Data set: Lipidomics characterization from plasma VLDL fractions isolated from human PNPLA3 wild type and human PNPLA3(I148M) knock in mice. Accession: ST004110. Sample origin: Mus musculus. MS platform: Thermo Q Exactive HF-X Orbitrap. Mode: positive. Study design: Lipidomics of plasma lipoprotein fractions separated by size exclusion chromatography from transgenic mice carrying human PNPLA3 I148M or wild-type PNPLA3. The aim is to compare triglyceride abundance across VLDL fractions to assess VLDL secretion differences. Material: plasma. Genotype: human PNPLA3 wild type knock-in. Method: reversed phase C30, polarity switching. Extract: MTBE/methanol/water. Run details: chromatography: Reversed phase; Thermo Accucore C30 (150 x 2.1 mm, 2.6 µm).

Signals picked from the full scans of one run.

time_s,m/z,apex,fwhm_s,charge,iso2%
1437,705.6942,1.7e5,12,-,-
1437,735.6388,1.6e5,9,-,-
1438,310.1123,1.7e5,14,-,-
1438,269.0646,4.3e5,170,-,-
1438,406.2930,2.6e5,133,-,-
1438,365.1546,2.2e5,10,-,-
1438,246.1203,2.0e5,68,-,-
1438,1037.0919,2.0e5,21,-,-
1438,430.3643,2.0e5,24,-,-
1438,213.1710,1.7e5,12,-,-
1438,224.1501,1.5e5,5,-,-
1439,766.7184,3.1e5,148,-,-
1439,894.8848,2.5e5,5,-,-
1439,649.6314,2.2e5,18,-,-
1439,668.6178,2.0e5,25,-,-
1439,343.2240,2.0e5,17,-,-
1439,255.1449,1.8e5,29,-,-
1439,1112.1048,1.7e5,16,-,-
1439,605.6005,1.7e5,5,-,-
1439,371.1021,1.6e5,8,-,-
1439,271.1764,1.5e5,39,-,-
1440,210.0985,2.2e5,39,-,-
1440,270.1425,2.0e5,11,-,-
1440,231.1200,1.9e5,17,-,-
1440,339.1773,1.8e5,37,-,-
1440,254.9077,1.6e5,8,-,-
1440,225.2073,1.3e5,6,-,-
1441,338.2174,1.9e5,43,-,-
1441,291.2538,1.8e5,22,-,-
1442,278.1600,2.0e5,43,-,-
1442,212.1758,1.9e5,10,-,-
1442,341.1932,1.7e5,9,-,-
1442,739.7042,1.4e5,4,-,-
1443,272.1856,1.6e5,10,-,-
1443,313.1982,1.5e5,7,-,-
1443,1063.1088,1.5e5,6,-,-
1444,542.4267,2.1e5,92,-,-
1444,313.9962,1.8e5,41,-,-
1444,293.1721,1.6e5,9,-,-
1444,277.2020,1.6e5,17,-,-
1445,262.0502,1.9e5,16,-,-
1445,373.1830,1.8e5,11,-,-
1445,279.1438,1.8e5,35,-,-
1445,320.2558,1.7e5,37,-,-
1445,829.8483,1.7e5,9,-,-
1445,453.3254,1.6e5,12,-,-
1445,1099.0923,4.0e5,165,-,-
1445,369.2976,2.2e5,45,-,-
1445,309.2033,2.1e5,31,-,-
1445,1041.0511,2.0e5,17,-,-
1445,1097.1131,1.8e5,10,-,-
1445,279.1580,1.7e5,7,-,-
1445,466.3771,1.7e5,14,-,-
1445,1014.9970,1.7e5,5,-,-
1445,255.2178,1.7e5,38,-,-
1446,709.6135,4.7e5,146,-,-
1446,438.2276,3.0e5,98,-,-
1446,207.1492,1.7e5,17,-,-
1446,304.1212,1.7e5,6,-,-
1447,761.6707,3.4e5,146,-,-
1447,744.6747,2.4e5,19,-,-
1447,220.1057,2.0e5,9,-,-
1447,880.9428,2.0e5,18,-,-
1447,841.8848,1.7e5,14,-,-
1447,453.3981,1.7e5,6,-,-
1447,281.1721,1.7e5,8,-,-
1448,204.1240,2.2e5,18,-,-
1449,1042.0242,4.9e5,184,-,-
1449,381.3402,1.5e5,7,-,-
1450,413.2661,4.1e5,148,-,-
1450,288.1300,1.6e5,7,-,-
1451,483.2720,2.1e5,65,-,-
1451,283.1872,2.1e5,30,-,-
1451,658.5103,1.9e5,17,-,-
1451,1008.0506,1.5e5,8,-,-
1452,258.1562,2.2e5,13,-,-
1452,311.1826,1.9e5,14,-,-
1452,1183.1853,1.8e5,8,-,-
1452,983.9829,1.7e5,9,-,-
1452,214.1801,1.6e5,10,-,-
1452,354.2849,1.5e5,6,-,-
1452,241.0696,2.1e5,99,-,-
1452,267.1433,1.8e5,18,-,-
1452,1105.1919,1.7e5,8,-,-
1452,730.6597,1.6e5,7,-,-
1452,440.3139,1.6e5,11,-,-
1452,457.2771,1.4e5,14,-,-
1453,874.7860,1.9e5,20,-,-
1454,1043.0288,4.7e5,190,-,-
1454,283.0802,3.8e5,225,-,-
1454,249.1558,2.3e5,40,-,-
1454,224.9099,2.0e5,17,-,-
1454,494.4768,2.0e5,16,-,-
1454,235.1176,1.9e5,10,-,-
1454,1010.0682,1.9e5,11,-,-
1454,356.2852,1.8e5,13,-,-
1454,815.7171,1.7e5,11,-,-
1454,407.3350,1.4e5,10,-,-
1455,1068.0777,2.4e5,98,-,-
1455,319.2843,2.2e5,81,-,-
1455,729.7600,1.8e5,22,-,-
1455,425.2870,1.8e5,44,-,-
1456,522.5087,2.6e5,32,-,-
1456,331.2091,2.3e5,38,-,-
1456,547.2887,1.7e5,22,-,-
1457,475.3935,1.9e5,10,-,-
1457,261.1961,1.9e5,15,-,-
1457,249.1326,1.9e5,5,-,-
1457,649.6315,1.8e5,22,-,-
1457,589.6032,1.8e5,10,-,-
1457,254.1609,1.8e5,37,-,-
1457,368.3156,1.7e5,7,-,-
1457,225.2073,1.5e5,5,-,-
1457,554.5327,1.5e5,8,-,-
1458,1065.1238,1.5e5,11,-,-
1459,325.1982,2.2e5,17,-,-
1459,343.2241,2.2e5,80,-,-
1459,224.1500,1.7e5,13,-,-
1459,365.1920,2.0e5,9,-,-
1459,582.5645,1.8e5,15,-,-
1459,230.1752,1.7e5,10,-,-
1459,214.1801,1.6e5,5,-,-
1460,232.1545,2.3e5,47,-,-
1460,1056.0416,2.3e5,24,-,-
1460,210.0849,2.2e5,35,-,-
1460,432.2804,1.7e5,11,-,-
1461,293.1722,2.0e5,7,-,-
1461,325.2597,1.7e5,12,-,-
1461,913.9380,1.6e5,35,-,-
1461,733.7254,1.5e5,7,-,-
1461,663.6410,1.3e5,9,-,-
1462,374.3027,5.2e5,146,-,-
1462,668.6185,2.2e5,5,-,-
1462,231.1201,2.0e5,12,-,-
1462,440.3139,1.9e5,41,-,-
1462,252.9093,1.8e5,26,-,-
1462,419.3151,1.8e5,28,-,-
1462,270.1557,1.6e5,9,-,-
1462,420.3318,1.4e5,4,-,-
1463,1069.0807,1.9e5,9,-,-
1463,373.1832,1.7e5,21,-,-
1463,705.6943,1.4e5,18,-,-
1464,806.8154,1.6e5,5,-,-
1464,295.1380,1.3e5,4,-,-
1465,719.6502,2.6e5,23,-,-
1465,524.3674,2.1e5,26,-,-
1466,409.1982,2.7e5,145,-,-
1466,388.2541,2.6e5,158,-,-
1466,304.1210,2.3e5,12,-,-
1466,637.6247,2.2e5,100,-,-
1466,213.1710,2.2e5,17,-,-
1466,1044.0303,1.9e5,22,-,-
1466,212.1757,1.9e5,45,-,-
1466,309.2034,1.9e5,13,-,-
1466,442.3292,1.5e5,8,-,-
1467,294.9388,2.6e5,100,-,-
1467,686.6557,2.3e5,53,-,-
1467,302.2335,1.9e5,5,-,-
1467,740.7019,1.8e5,28,-,-
1467,228.1455,1.5e5,10,-,-
1468,830.7102,1.6e5,15,-,-
1468,815.7177,1.6e5,10,-,-
1468,617.6350,1.5e5,8,-,-
1469,1098.0883,4.5e5,180,-,-
1469,344.1761,4.0e5,92,-,-
1469,1071.9398,2.3e5,12,-,-
1469,494.4771,2.2e5,15,-,-
1469,705.5907,2.1e5,96,-,-
1469,263.0814,2.0e5,31,-,-
1469,222.1713,2.0e5,7,-,-
1469,313.1982,1.9e5,6,-,-
1469,291.2538,1.9e5,18,-,-
1469,457.2771,1.9e5,14,-,-
1469,262.0502,1.8e5,21,-,-
1469,798.7202,1.7e5,8,-,-
1469,209.1650,1.7e5,7,-,-
1469,277.2020,1.7e5,12,-,-
1469,392.2878,1.5e5,10,-,-
1469,829.8479,1.4e5,6,-,-
1470,739.5729,4.8e5,112,-,-
1470,287.1466,2.7e5,148,-,-
1470,1013.0199,2.1e5,11,-,-
1470,357.1521,2.0e5,3,-,-
1470,293.2086,1.6e5,9,-,-
1470,577.5124,1.6e5,12,-,-
1471,841.8848,2.1e5,11,-,-
1471,279.1438,2.0e5,43,-,-
1471,217.1198,1.9e5,23,-,-
1471,658.5104,1.8e5,14,-,-
1471,384.3471,1.7e5,15,-,-
1471,263.1114,1.7e5,19,-,-
1471,453.3255,1.6e5,14,-,-
1472,994.0739,4.4e5,149,-,-
1472,207.1492,1.9e5,12,-,-
1472,222.1348,1.8e5,8,-,-
1473,481.4442,1.5e5,8,-,-
1473,735.6375,1.5e5,10,-,-
1473,750.7532,2.1e5,38,-,-
1473,210.0850,2.1e5,25,-,-
1473,224.9087,2.0e5,23,-,-
